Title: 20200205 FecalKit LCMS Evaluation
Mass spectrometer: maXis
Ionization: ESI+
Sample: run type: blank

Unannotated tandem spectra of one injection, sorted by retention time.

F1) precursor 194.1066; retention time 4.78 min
>30%	99.959 / 116.936 / 125.909 / 130.979 / 135.018 / 139.947 / 162.059 / 163.048 / 166.064
5-30%	80.961 / 84.928 / 86.910 / 91.025 / 111.009 / 137.072 / 138.983 / 148.989 / 156.997 / 158.978 / 174.950

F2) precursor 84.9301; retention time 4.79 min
>30%	84.928
5-30%	84.013

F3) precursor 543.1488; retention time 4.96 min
>30%	543.146
5-30%	99.957 / 121.003 / 164.056 / 210.082 / 227.115 / 233.941 / 247.016 / 250.116 / 260.913 / 271.958 / 287.053 / 292.077 / 319.144 / 328.986 / 332.087 / 356.137 / 419.211 / 419.249 / 422.882 / 430.174 / 451.357 / 474.960 / 478.942 / 482.148 / 484.788 / 486.455 / 495.155 / 499.970 / 517.206 / 518.058 / 518.214 / 519.121 / 529.013 / 541.284 / 541.339

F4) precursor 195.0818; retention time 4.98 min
>30%	135.016 / 167.047 / 195.082
5-30%	84.927 / 95.019 / 102.942 / 125.933 / 130.977 / 134.926 / 135.941 / 137.936 / 148.990 / 149.040 / 155.955 / 168.058 / 168.839 / 170.926 / 170.949 / 172.963 / 173.071 / 179.075 / 182.056 / 193.014

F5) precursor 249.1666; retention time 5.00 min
>30%	249.168
5-30%	80.916 / 86.989 / 124.062 / 125.065 / 167.070 / 171.967 / 187.056 / 197.001 / 207.124 / 223.073 / 228.040 / 231.122 / 232.919
<5%	113.934 / 123.019 / 149.109 / 150.912 / 153.037 / 156.886 / 166.979 / 173.073 / 178.914 / 187.006 / 204.909 / 206.004 / 220.923 / 226.953 / 228.886 / 237.877

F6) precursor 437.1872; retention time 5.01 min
>30%	437.189
5-30%	80.915 / 114.038 / 134.876 / 147.991 / 177.074 / 181.065 / 181.986 / 197.031 / 198.900 / 205.012 / 246.860 / 252.068 / 260.958 / 319.175 / 321.157 / 323.175 / 331.009 / 335.127 / 337.103 / 346.153 / 349.161 / 362.155 / 363.315 / 370.852 / 373.450 / 392.467 / 396.845 / 402.904 / 403.943 / 411.091 / 435.220
<5%	219.053 / 273.090 / 307.984 / 352.848

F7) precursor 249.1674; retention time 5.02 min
>30%	249.168
5-30%	80.907 / 84.927 / 110.950 / 124.059 / 166.952 / 169.027 / 179.043 / 203.888 / 225.030 / 239.974 / 245.076
<5%	82.913 / 107.056 / 114.933 / 142.978 / 204.898 / 237.897

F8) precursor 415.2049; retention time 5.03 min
>30%	119.059
5-30%	120.060 / 129.030 / 135.054 / 415.206
<5%	81.001 / 83.016 / 92.026 / 97.938 / 103.024 / 130.133 / 135.021 / 166.916 / 240.954 / 260.081 / 281.126 / 290.865 / 299.185 / 303.097 / 316.939 / 338.838 / 346.375 / 347.885 / 356.818 / 389.883 / 397.198 / 409.961 / 413.186 / 413.261

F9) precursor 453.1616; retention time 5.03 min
>30%	453.162
5-30%	120.005 / 136.897 / 175.009 / 191.912 / 209.910 / 240.805 / 252.982 / 261.029 / 276.177 / 284.843 / 294.819 / 296.907 / 304.995 / 313.791 / 315.958 / 350.924 / 352.897 / 360.928 / 369.158 / 388.879 / 407.923 / 413.929 / 425.063 / 430.129 / 432.192 / 433.091 / 436.801 / 451.208 / 451.280
<5%	137.033 / 165.994 / 263.002 / 265.912 / 341.225 / 409.806

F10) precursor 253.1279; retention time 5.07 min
>30%	253.128
5-30%	84.928 / 98.003 / 98.951 / 111.088 / 131.007 / 134.019 / 137.030 / 151.018 / 153.065 / 155.020 / 172.967 / 176.934 / 178.072 / 180.966 / 181.072 / 191.050 / 191.157 / 192.122 / 195.083 / 198.097 / 199.024 / 204.868 / 211.118 / 211.978 / 212.108 / 218.899 / 229.978 / 233.057 / 244.874 / 246.059 / 250.958

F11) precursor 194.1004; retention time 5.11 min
>30%	194.098
5-30%	97.962 / 107.932 / 129.000 / 135.018 / 137.075 / 151.925 / 167.048 / 172.091
<5%	76.939 / 84.925 / 85.069 / 97.072 / 98.948 / 99.958 / 107.018 / 120.999 / 137.031 / 152.996 / 154.950 / 171.940 / 190.968

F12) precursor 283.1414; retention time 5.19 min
>30%	283.139
5-30%	80.920 / 84.012 / 97.034 / 109.077 / 115.973 / 123.056 / 123.091 / 125.035 / 141.104 / 142.114 / 143.050 / 146.083 / 158.891 / 163.120 / 166.959 / 191.151 / 206.916 / 206.962 / 214.894 / 219.166 / 224.927 / 225.090 / 226.021 / 235.082 / 237.045 / 238.810 / 250.875 / 253.132 / 259.957 / 262.908 / 265.123 / 271.918 / 274.797 / 279.072 / 279.880

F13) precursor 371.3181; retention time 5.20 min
>30%	268.245 / 271.916 / 348.991 / 359.997
5-30%	76.974 / 95.022 / 122.036 / 131.042 / 135.091 / 139.047 / 141.142 / 147.057 / 150.959 / 162.833 / 171.900 / 184.952 / 186.813 / 193.973 / 211.193 / 224.922 / 229.905 / 254.898 / 268.930 / 269.256 / 273.858 / 279.160 / 302.162 / 313.191 / 331.029 / 331.157 / 337.275 / 339.996 / 347.054 / 352.242 / 352.858 / 369.174

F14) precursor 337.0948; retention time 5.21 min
>30%	337.095
5-30%	84.926 / 115.009 / 125.072 / 146.985 / 156.116 / 165.025 / 178.900 / 185.911 / 200.848 / 206.909 / 218.935 / 232.952 / 238.835 / 240.000 / 240.879 / 251.117 / 258.870 / 261.105 / 278.958 / 290.996 / 293.106 / 294.833 / 296.935 / 301.108 / 303.940 / 304.903 / 308.023 / 308.967 / 310.850 / 313.199 / 320.899 / 335.241
<5%	282.903 / 314.040

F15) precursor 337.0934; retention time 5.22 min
>30%	84.932 / 115.026 / 153.032 / 159.092 / 163.066 / 168.955 / 181.064 / 198.824 / 208.017 / 208.972 / 211.864 / 216.885 / 221.099 / 221.886 / 223.045 / 238.909 / 243.955 / 274.010 / 279.042 / 279.153 / 279.879 / 280.931 / 288.959 / 290.998 / 292.933 / 296.790 / 308.960 / 309.226 / 310.981 / 321.084 / 331.212 / 335.201
5-30%	320.876

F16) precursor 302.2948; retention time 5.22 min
>30%	302.294
5-30%	84.928 / 97.036 / 130.863 / 131.906 / 142.141 / 152.865 / 156.997 / 162.904 / 211.081 / 215.916 / 217.013 / 239.872 / 241.896 / 248.864 / 258.900 / 259.009 / 267.901 / 268.972 / 273.101 / 274.862 / 282.890 / 284.281 / 300.284
<5%	259.255

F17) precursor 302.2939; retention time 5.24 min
>30%	302.293
5-30%	90.947 / 102.064 / 112.964 / 125.032 / 125.958 / 155.017 / 182.099 / 189.018 / 194.885 / 197.965 / 207.909 / 212.882 / 220.843 / 235.915 / 241.134 / 242.953 / 243.157 / 254.926 / 261.091 / 266.102 / 266.201 / 275.032 / 275.917 / 282.989 / 284.279
<5%	88.046 / 172.920 / 211.032 / 255.882 / 261.877

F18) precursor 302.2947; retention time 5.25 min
>30%	302.293
5-30%	90.947 / 97.035 / 128.956 / 150.979 / 156.985 / 171.017 / 182.893 / 193.033 / 204.884 / 213.921 / 237.166 / 246.903 / 255.929 / 258.264 / 258.871 / 259.045 / 263.109 / 264.973 / 267.058 / 267.085 / 282.894 / 282.978 / 284.279 / 285.291
<5%	159.117 / 204.947 / 260.870 / 300.309

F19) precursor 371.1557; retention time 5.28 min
>30%	371.158
5-30%	80.918 / 100.918 / 132.865 / 165.088 / 170.089 / 173.112 / 174.058 / 178.009 / 192.875 / 202.865 / 203.894 / 206.921 / 250.857 / 266.909 / 268.251 / 270.901 / 275.186 / 277.802 / 281.098 / 302.936 / 310.860 / 323.138 / 333.927 / 335.017 / 339.991 / 350.882 / 355.291 / 369.139

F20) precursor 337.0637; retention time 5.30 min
>30%	337.065
5-30%	111.091 / 124.966 / 143.012 / 147.962 / 149.110 / 170.981 / 183.039 / 186.956 / 187.027 / 188.937 / 209.034 / 237.042 / 238.971 / 240.200 / 245.056 / 255.010 / 257.018 / 260.988 / 261.123 / 270.935 / 277.089 / 277.122 / 279.216 / 285.814 / 287.068 / 295.180 / 295.297 / 297.053 / 308.884 / 314.206 / 330.007 / 331.219 / 331.858 / 334.896 / 335.197

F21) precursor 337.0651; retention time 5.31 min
>30%	337.065
5-30%	123.017 / 168.840 / 204.017 / 211.032 / 252.855 / 277.088 / 299.074 / 301.274 / 315.135 / 317.080 / 322.396 / 324.099 / 331.202 / 335.206
<5%	113.030 / 164.054 / 166.956 / 186.971 / 193.964 / 198.866 / 249.172 / 251.110 / 267.086 / 274.905 / 276.867 / 284.988 / 289.154 / 289.994 / 291.171 / 292.923 / 311.141 / 313.032 / 313.904 / 317.162 / 333.140

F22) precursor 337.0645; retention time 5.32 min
>30%	337.064
5-30%	154.024 / 188.873 / 195.050 / 204.048 / 223.192 / 225.046 / 232.941 / 245.063 / 250.916 / 257.953 / 268.939 / 275.105 / 275.905 / 279.126 / 280.079 / 282.054 / 288.113 / 288.353 / 290.157 / 292.890 / 295.157 / 301.893 / 305.077 / 326.015 / 335.132 / 335.178 / 335.211
<5%	131.009 / 165.108 / 167.047 / 195.005 / 256.874 / 294.886 / 313.110 / 319.264

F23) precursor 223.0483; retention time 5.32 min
>30%	84.928 / 135.847 / 135.919 / 140.934 / 182.060 / 190.002 / 191.048 / 207.009 / 212.899
5-30%	130.970 / 137.940 / 138.979 / 141.935 / 142.949 / 148.998 / 150.869 / 156.960 / 158.951 / 161.088 / 174.025 / 176.072 / 176.961 / 177.103 / 177.936 / 194.898 / 195.013 / 204.130 / 216.956

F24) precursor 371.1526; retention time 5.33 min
>30%	338.994 / 371.156
5-30%	81.038 / 115.971 / 136.894 / 147.042 / 148.947 / 160.900 / 163.056 / 165.972 / 167.017 / 169.026 / 193.974 / 198.021 / 205.079 / 208.898 / 212.853 / 226.898 / 238.950 / 256.858 / 270.008 / 274.072 / 283.106 / 288.836 / 293.061 / 299.936 / 305.199 / 305.874 / 320.290 / 328.190 / 330.749 / 331.945 / 339.987 / 351.003 / 353.948 / 358.036

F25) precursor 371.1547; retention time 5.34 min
>30%	371.155
5-30%	111.052 / 141.112 / 165.067 / 201.032 / 212.085 / 213.022 / 219.901 / 246.921 / 251.190 / 254.921 / 255.115 / 269.258 / 296.078 / 303.901 / 308.975 / 311.139 / 317.939 / 320.275 / 328.367 / 338.986 / 339.672 / 341.872 / 347.180 / 348.990 / 355.297 / 356.011 / 357.024 / 369.149 / 369.176

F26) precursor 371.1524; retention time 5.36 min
>30%	371.154
5-30%	101.028 / 120.952 / 136.896 / 138.964 / 139.051 / 164.054 / 168.952 / 172.990 / 189.949 / 191.166 / 192.967 / 197.033 / 211.892 / 213.127 / 229.028 / 245.202 / 246.054 / 258.958 / 275.943 / 276.969 / 283.252 / 288.804 / 299.172 / 300.958 / 301.013 / 304.914 / 326.003 / 334.058 / 339.003 / 348.006 / 351.868 / 352.913 / 355.296

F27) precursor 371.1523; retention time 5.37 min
>30%	371.157
5-30%	167.086 / 177.065 / 192.858 / 197.025 / 210.127 / 211.079 / 215.062 / 229.906 / 249.147 / 250.990 / 260.920 / 269.922 / 274.101 / 276.969 / 283.939 / 285.000 / 287.117 / 290.971 / 297.981 / 305.876 / 306.878 / 319.981 / 333.218 / 337.994 / 338.232 / 346.205 / 349.004 / 349.996

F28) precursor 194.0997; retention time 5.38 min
>30%	194.099
5-30%	108.023 / 109.035 / 117.968 / 135.020 / 135.057 / 142.043 / 144.897 / 144.951 / 144.982 / 148.990 / 151.092 / 151.991 / 154.943 / 158.978 / 164.986 / 180.977
<5%	107.928 / 114.029 / 116.937 / 147.063 / 163.975 / 170.951 / 172.948

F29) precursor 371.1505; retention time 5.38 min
>30%	371.154
5-30%	115.008 / 126.041 / 138.042 / 148.988 / 167.920 / 199.005 / 208.936 / 223.077 / 234.983 / 241.028 / 277.800 / 285.125 / 288.976 / 289.130 / 297.173 / 301.916 / 309.977 / 311.088 / 312.922 / 313.115 / 318.977 / 327.993 / 328.988 / 337.070 / 338.991 / 348.993 / 357.989 / 369.261

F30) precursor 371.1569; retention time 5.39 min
>30%	371.154
5-30%	99.957 / 125.033 / 145.009 / 148.986 / 152.864 / 152.924 / 167.060 / 229.906 / 231.103 / 290.972 / 298.986 / 312.919 / 313.060 / 315.386 / 323.999 / 328.987 / 330.182 / 332.151 / 332.986 / 334.942 / 335.001 / 337.002 / 337.044 / 346.862 / 348.991 / 355.304 / 363.897 / 369.285
